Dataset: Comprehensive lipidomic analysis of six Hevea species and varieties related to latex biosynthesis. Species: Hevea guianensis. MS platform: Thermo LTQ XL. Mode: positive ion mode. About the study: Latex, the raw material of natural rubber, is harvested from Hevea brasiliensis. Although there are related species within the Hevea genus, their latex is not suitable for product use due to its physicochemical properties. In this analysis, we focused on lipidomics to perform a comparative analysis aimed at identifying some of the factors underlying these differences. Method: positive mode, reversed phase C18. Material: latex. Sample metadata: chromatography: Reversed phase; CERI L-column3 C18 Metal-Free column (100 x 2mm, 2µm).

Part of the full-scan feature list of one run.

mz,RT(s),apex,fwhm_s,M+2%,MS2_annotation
355.1,52,7.4e3,76,-,
713.4,79,4.7e4,13,-,
599.4,79,4.1e4,15,-,
613.4,79,8.3e3,13,-,
743.4,79,7.3e3,11,-,
216.1,82,2.1e4,11,-,
882.6,82,1.4e4,18,-,
996.6,85,8.4e3,21,-,
850.5,140,7.4e3,31,-,
355.1,144,7.3e3,53,-,
415.2,170,1.6e5,12,3,
281.1,170,7.2e4,12,-,C15H21O5+
460.3,170,7.3e3,12,-,
415.2,190,2.3e4,7,-,
355.1,193,7.4e3,68,-,
437.2,205,1.8e4,25,-,
415.2,231,1.1e4,7,-,
415.2,237,7.4e3,8,-,
355.1,275,9.1e3,10,-,
355.1,307,7.8e3,31,-,
355.1,350,8.6e3,77,-,
503.1,434,7.2e3,58,-,
355.1,453,7.8e3,66,-,
503.1,483,7.5e3,10,-,
503.1,509,7.7e3,27,-,
529.4,523,4.8e4,13,6,
551.4,525,8.5e3,11,-,
790.4,543,7.3e3,46,-,
529.4,547,6.1e5,9,5,
567.4,550,1.3e4,8,-,
511.4,550,1.0e4,8,-,
551.4,552,6.4e4,13,-,
528.4,552,4.2e4,13,-,
492.3,552,7.2e3,13,-,
511.4,553,1.1e4,5,-,
529.4,555,5.0e5,7,-,
487.3,564,7.6e3,37,-,
532.4,574,7.9e3,44,-,
355.1,582,1.0e4,137,-,
439.3,584,1.0e4,12,-,
487.3,586,7.9e3,16,-,
440.4,589,1.6e4,12,-,
340.3,589,1.3e4,13,-,
1011.5,603,1.6e4,44,-,
1038.5,604,1.0e4,32,-,
1010.5,605,2.5e4,44,-,
531.3,618,6.1e4,18,9,
263.1,618,3.9e4,18,-,
397.2,618,1.9e4,18,-,
532.3,622,1.9e4,18,-,
381.3,635,1.2e4,12,-,
339.3,635,7.1e3,14,-,
481.3,638,9.6e3,12,-,
1258.6,648,4.5e4,21,-,
282.3,680,1.8e4,9,-,
1506.7,680,9.1e3,15,-,
381.3,691,2.7e4,10,-,
723.6,695,1.1e4,17,-,
282.3,695,8.5e3,10,-,
468.4,708,2.1e4,10,-,
368.3,708,1.1e4,7,-,
309.3,708,7.7e3,23,-,
355.1,722,9.8e3,86,-,
309.3,727,8.6e3,18,-,
284.3,758,1.6e4,9,-,
371.1,758,9.0e3,62,-,
415.0,761,7.1e3,173,-,
540.4,777,2.9e4,6,-,
340.3,778,1.6e4,13,-,C21H42NO2+
697.2,782,8.9e3,90,-,
737.6,785,1.7e4,15,-,
699.4,795,8.2e3,9,-,
413.3,801,9.7e3,12,-,
209.1,806,7.3e3,28,-,
413.3,809,1.2e4,13,-,
231.2,816,8.3e3,5,-,
231.2,820,8.2e3,11,-,
978.7,821,7.7e3,11,-,
739.5,825,1.3e4,11,-,
355.1,833,1.1e4,125,-,
546.5,834,9.8e3,26,-,
697.2,852,9.9e3,327,-,
338.3,857,1.1e4,15,-,
640.5,863,3.1e4,10,-,
1006.7,863,2.7e4,14,-,
1034.7,863,2.0e4,14,-,
618.5,863,1.2e4,16,-,
397.4,867,1.6e4,14,-,
716.2,877,7.5e3,318,-,
355.1,882,1.0e4,105,-,
962.7,888,9.1e4,17,22,
934.6,888,7.3e4,17,22,
955.6,892,2.5e4,17,-,
599.4,892,2.0e4,15,-,
939.6,892,1.0e4,13,-,
568.5,896,2.7e4,17,-,
368.4,896,8.7e3,13,-,
765.6,913,1.4e4,16,-,
327.3,917,7.1e4,19,-,
493.3,917,2.2e4,17,-,
